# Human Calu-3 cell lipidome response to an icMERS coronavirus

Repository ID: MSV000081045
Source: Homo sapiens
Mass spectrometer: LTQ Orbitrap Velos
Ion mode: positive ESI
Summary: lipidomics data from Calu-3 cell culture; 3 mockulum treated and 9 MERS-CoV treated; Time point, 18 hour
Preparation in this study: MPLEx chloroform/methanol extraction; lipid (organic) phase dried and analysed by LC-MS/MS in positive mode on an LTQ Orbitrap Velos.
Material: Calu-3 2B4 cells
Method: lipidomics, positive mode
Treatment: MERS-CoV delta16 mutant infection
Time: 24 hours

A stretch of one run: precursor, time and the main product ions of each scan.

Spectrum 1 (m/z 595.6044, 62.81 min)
309.3751:56 310.3302:100 311.2916:52 312.2823:7 327.3289:17 328.3410:29 329.3231:11 576.6774:6 577.6364:11

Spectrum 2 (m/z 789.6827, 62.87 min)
183.9821:100 184.9538:12 605.5917:34 649.6934:6 772.7175:7

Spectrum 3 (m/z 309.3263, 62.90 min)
309.3271:100 309.3848:1

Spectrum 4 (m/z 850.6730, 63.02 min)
184.0740:34 850.6763:100

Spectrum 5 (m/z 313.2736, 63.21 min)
71.0724:7 81.0993:19 83.1092:19 85.0408:9 95.0403:26 97.0518:13 109.0318:22 111.0803:4 123.0306:24 125.0302:10 137.0111:17 151.1166:8 165.1007:6 221.2269:10 239.1657:78 257.2435:87 295.2410:13 313.2775:100

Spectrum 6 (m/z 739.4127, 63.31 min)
340.0159:22 347.3827:33 365.3920:100 592.8102:14 614.6630:11 615.6858:4 618.6703:18 619.7226:8 640.6931:15 641.6562:8 722.2828:50

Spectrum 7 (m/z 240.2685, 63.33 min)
55.0438:2 57.0231:3 71.0622:3 81.0790:1 83.0312:12 85.0808:2 97.0737:15 111.0434:9 123.0465:1 125.1239:3 139.0836:1 180.1141:1 181.1519:3 196.2181:1 198.0943:2 205.1961:2 212.2123:1 222.2152:5 223.2084:5 240.2690:100

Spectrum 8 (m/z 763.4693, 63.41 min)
184.0016:37 184.9777:6 283.0514:5 322.0442:25 389.4567:41 407.4429:100 506.2306:7 507.2253:6 508.1710:5 621.7347:12 622.7855:6 639.7003:6 665.6812:7 744.8292:5 745.8906:10 746.5291:23

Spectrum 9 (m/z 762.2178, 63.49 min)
149.0451:9 184.0737:100 185.0771:14 221.0846:6 281.0516:8 282.0518:7 283.0487:11 299.0627:7 300.0626:5 301.0596:8 343.0161:6 357.0682:7 361.0264:6 417.0353:8 431.0878:4

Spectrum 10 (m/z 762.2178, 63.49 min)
184.0231:74 185.0287:11 281.0483:43 282.1242:31 283.0540:59 284.0368:19 285.0955:11 298.9608:7 301.0767:16 343.0347:11 357.1972:11 421.3960:7 422.4838:7 429.1698:9 430.1591:15 431.1458:35 432.1624:20 433.1269:25 503.1964:8 504.2310:20 505.1806:63 506.1727:38 507.1732:60 619.7650:10 620.7262:100 621.7046:20 743.7831:9 744.9628:10

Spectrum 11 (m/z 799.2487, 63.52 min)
183.9728:85 185.0167:6 367.3381:4 385.3845:5 423.3517:5 657.7205:7 658.6932:69 738.5883:18 739.5749:100 740.6705:13 755.5987:6 780.8304:11 781.8131:24

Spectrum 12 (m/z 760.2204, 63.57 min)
147.0659:12 149.0452:41 184.0738:100 221.0849:23 225.0438:14 239.0951:9 281.0518:47 282.0524:16 283.0493:18 299.0625:38 300.0632:12 301.0596:18 339.2902:10 340.2935:10 341.0184:27 342.0187:12 343.0162:21 355.0712:19 356.0713:7 357.0678:14 359.0295:21 360.0311:10 361.0274:15 368.3250:8 415.0382:17 416.0381:10 417.0357:25 431.0868:8

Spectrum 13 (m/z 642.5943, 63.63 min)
264.2690:13 266.2842:4 267.2877:6 278.2843:11 285.2981:8 606.6080:6 624.6207:100

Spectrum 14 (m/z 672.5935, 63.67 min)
131.8312:92 170.1327:84 213.7883:95 243.2336:92 356.3417:85 384.3830:90 396.0318:85 437.7335:100 481.8792:88 557.2570:92 604.6069:83

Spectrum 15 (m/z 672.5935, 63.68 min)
293.3105:8 311.2927:16 361.3887:6 387.3322:32 637.7427:15 654.7386:17 655.6411:100

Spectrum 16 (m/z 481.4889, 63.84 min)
153.1905:4 163.1951:5 181.2022:5 280.3268:4 308.3838:4 425.7982:100 427.4365:82

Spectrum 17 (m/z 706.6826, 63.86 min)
184.0736:100 327.0788:10 328.0819:5 453.2190:17 454.2229:25 579.3606:12 580.3638:40

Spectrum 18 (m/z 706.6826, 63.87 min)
184.0343:26 453.2337:4 454.2743:8 565.6777:5 579.4915:27 580.4735:100 581.5551:9 630.7699:8 648.7081:17 688.7075:14 689.7050:8

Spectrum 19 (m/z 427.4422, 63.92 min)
202.1360:32 216.1285:37 229.1839:40 230.1670:48 243.2620:38 244.1929:59 245.1722:45 257.2437:33 258.2756:68 259.1681:65 271.2448:34 272.2231:79 273.2432:76 285.3024:31 286.2508:94 287.2357:88 300.2764:85 301.2667:85 314.2977:85 315.3190:94 328.3132:84 329.3169:100 342.3206:57 343.3281:97 356.3661:49 357.3453:78 371.3468:65 407.4874:74

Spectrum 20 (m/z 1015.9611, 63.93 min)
431.4793:7 433.2805:9 496.5515:7 519.5886:7 520.6823:24 573.6569:10 594.7004:18 629.7104:6 705.6450:7 706.7158:5 708.6588:5 733.5290:9 734.7101:5 770.5651:5 775.4447:7 829.7703:6 872.6307:6 892.6381:6 893.7436:7 912.1692:8 943.9185:5 955.7997:12 956.7859:5 957.8929:6 970.9346:5 980.6887:6 998.0357:20 1015.9466:100

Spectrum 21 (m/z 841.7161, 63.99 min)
183.9832:100 679.7491:13 823.8083:26

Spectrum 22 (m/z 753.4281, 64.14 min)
339.9737:24 361.3749:39 379.3886:100 380.3559:7 735.7287:6 736.4293:22

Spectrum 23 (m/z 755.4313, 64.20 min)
167.1394:5 340.0294:18 341.0411:12 342.0704:24 361.3897:27 363.4495:23 379.3857:100 380.4277:60 381.3996:88 736.5051:6 737.8168:28 738.5203:53

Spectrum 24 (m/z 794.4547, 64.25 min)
146.9820:13 164.0085:5 184.0737:100 735.5306:13 751.5619:6

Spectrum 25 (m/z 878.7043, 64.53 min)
184.0739:18 185.0776:1 878.7073:100

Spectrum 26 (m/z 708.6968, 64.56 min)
184.0061:4 342.3885:4 409.4677:4 451.4297:5 454.2567:5 466.2748:5 562.7399:6 563.7684:19 567.5955:5 580.5154:4 581.5435:24 582.5810:32 585.6486:29 606.6924:7 607.5772:5 610.8169:6 611.7441:5 645.9044:4 648.5803:5 650.7112:36 653.6733:27 662.7532:8 663.5737:97 672.8459:8 673.8168:12 690.6630:67 691.7192:100

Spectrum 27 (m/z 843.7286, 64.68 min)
184.0053:100 825.8563:15

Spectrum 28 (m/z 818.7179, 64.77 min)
184.0127:100 184.9661:15 800.7784:15

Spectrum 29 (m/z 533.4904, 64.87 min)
95.0854:4 109.1016:5 117.1594:2 123.1172:4 136.9720:2 154.8040:2 184.0044:2 212.0276:2 301.3321:2 483.4861:2 533.4912:100

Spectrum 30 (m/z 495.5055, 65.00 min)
420.4763:16 421.5157:16 439.3700:33 440.5193:93 441.5242:100 478.6605:7

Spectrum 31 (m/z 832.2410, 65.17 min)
147.0658:9 149.0451:33 167.0557:4 184.0737:31 185.0773:5 207.0329:5 221.0848:51 225.0434:18 239.0955:16 266.9992:10 281.0517:45 285.0101:25 299.0623:36 326.9664:6 341.0184:26 344.9774:9 355.0708:100 359.0291:21 400.9857:12 415.0374:25 429.0890:5

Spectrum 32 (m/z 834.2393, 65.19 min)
120.9662:15 147.0659:28 149.0450:100 184.0737:47 221.0848:95 222.0843:20 223.0812:21 225.0434:45 239.0953:29 266.9993:28 281.0517:89 282.0521:29 283.0490:33 285.0102:62 286.0098:23 287.0074:29 299.0627:65 300.0631:23 301.0594:24 341.0180:32 342.0193:16 343.0156:17 344.9772:20 355.0708:60 356.0713:34 357.0688:43 359.0287:23 402.9829:18

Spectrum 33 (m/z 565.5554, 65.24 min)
113.1371:9 123.0921:4 127.0685:14 136.9987:6 141.0645:18 155.0681:19 165.0999:7 169.1326:25 183.1645:23 197.1386:17 211.2426:7 239.1980:18 253.2364:43 257.2251:8 281.2867:27 282.2229:6 291.3028:39 297.3216:38 299.3598:7 309.2962:100 351.3617:25 379.4221:33 407.4930:24 425.5145:9 536.6252:9 537.6412:11 546.6076:6 547.6404:24

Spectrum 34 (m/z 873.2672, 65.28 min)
146.9821:6 184.0737:100 185.0777:14 813.5750:5

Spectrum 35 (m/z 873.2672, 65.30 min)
183.9553:19 185.0130:6 309.2855:5 492.6665:5 588.6464:5 599.5449:44 600.3233:5 617.4806:7 687.6373:6 688.7310:8 689.6931:5 785.8090:5 812.6129:10 813.6213:100 814.7111:47 829.7811:5 830.8300:4 837.9568:4 854.7284:23 855.7950:41 856.8416:7

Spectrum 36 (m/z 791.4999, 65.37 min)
146.9820:7 184.0737:100 185.0771:17 186.0777:6

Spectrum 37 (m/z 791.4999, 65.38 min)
184.0341:42 184.9860:9 321.9658:13 417.4790:34 435.4732:65 441.4272:8 605.8859:11 606.6757:100 645.7203:40 648.9372:4 649.7759:6 650.7401:27 667.7222:55 671.8715:14 693.6705:20 730.7362:5 731.6369:16 732.7719:6 761.7148:6 772.8274:11 773.7534:22 774.6499:16

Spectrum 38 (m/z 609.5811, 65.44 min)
268.3006:100 269.3041:48 286.3111:15 287.3146:8 340.3582:26 341.3615:16 590.6246:24 591.6284:54

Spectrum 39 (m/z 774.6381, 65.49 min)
184.0042:100 633.6372:8 731.6351:5 756.9413:5

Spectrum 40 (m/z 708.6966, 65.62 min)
184.0185:5 566.6220:6 585.6909:4 617.8448:5 632.7413:62 645.7794:5 648.5144:9 650.6842:100 651.8346:8 652.7471:11 653.4807:12 663.5675:58 667.4508:5 673.7441:10 690.7098:34 691.6931:55 693.5931:10

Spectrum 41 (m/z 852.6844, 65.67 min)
183.9984:100 711.7440:29 792.7514:32 793.7439:57

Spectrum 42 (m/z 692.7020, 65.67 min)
109.1014:5 184.0736:100 692.7048:19

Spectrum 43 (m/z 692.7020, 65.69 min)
184.0025:18 255.2966:4 337.3946:6 511.4215:14 551.5731:4 574.9138:4 577.6552:6 632.5718:7 633.7590:5 634.7738:9 637.6308:6 657.1350:5 657.7465:9 660.6559:6 674.7311:100 675.6199:65

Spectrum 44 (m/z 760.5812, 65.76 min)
184.0197:100 392.3106:11 420.4163:5 448.3925:12 619.6887:7 742.7787:9

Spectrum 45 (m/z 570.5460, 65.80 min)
185.0820:12 199.1164:46 213.0995:37 395.4059:57 409.4320:100 423.4427:49 462.2492:4 534.6166:4 551.9370:5 552.9578:23 553.5724:35 570.5488:18

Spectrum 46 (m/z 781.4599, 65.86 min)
340.0154:16 389.4219:41 407.3832:100 656.7655:5 764.2912:24

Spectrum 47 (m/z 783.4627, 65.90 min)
183.9871:6 339.9924:17 341.0780:9 342.0536:12 389.3941:35 390.4268:33 391.4248:26 407.4194:100 408.4473:89 409.4316:66 599.6734:11 600.5499:8 723.5484:52 724.5723:31 764.9056:16 765.8041:35 766.4980:38

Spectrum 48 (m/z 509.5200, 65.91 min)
416.5069:4 434.5035:18 435.4927:7 453.5527:13 454.5353:100 455.4959:34

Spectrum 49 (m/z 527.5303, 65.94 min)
121.0446:48 137.8406:46 269.3046:86 270.3086:84 297.3370:60 298.3398:66 300.1066:45 509.5771:100 517.7372:56

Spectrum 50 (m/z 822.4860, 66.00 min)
183.9607:79 465.4487:4 681.7091:5 698.7568:6 762.6925:5 763.5953:100 779.7289:8 804.8167:8 805.7773:9

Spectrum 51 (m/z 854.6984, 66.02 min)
183.9834:100 713.6853:13 794.7960:7 795.7160:8 810.7380:6 811.7532:11 836.8525:4
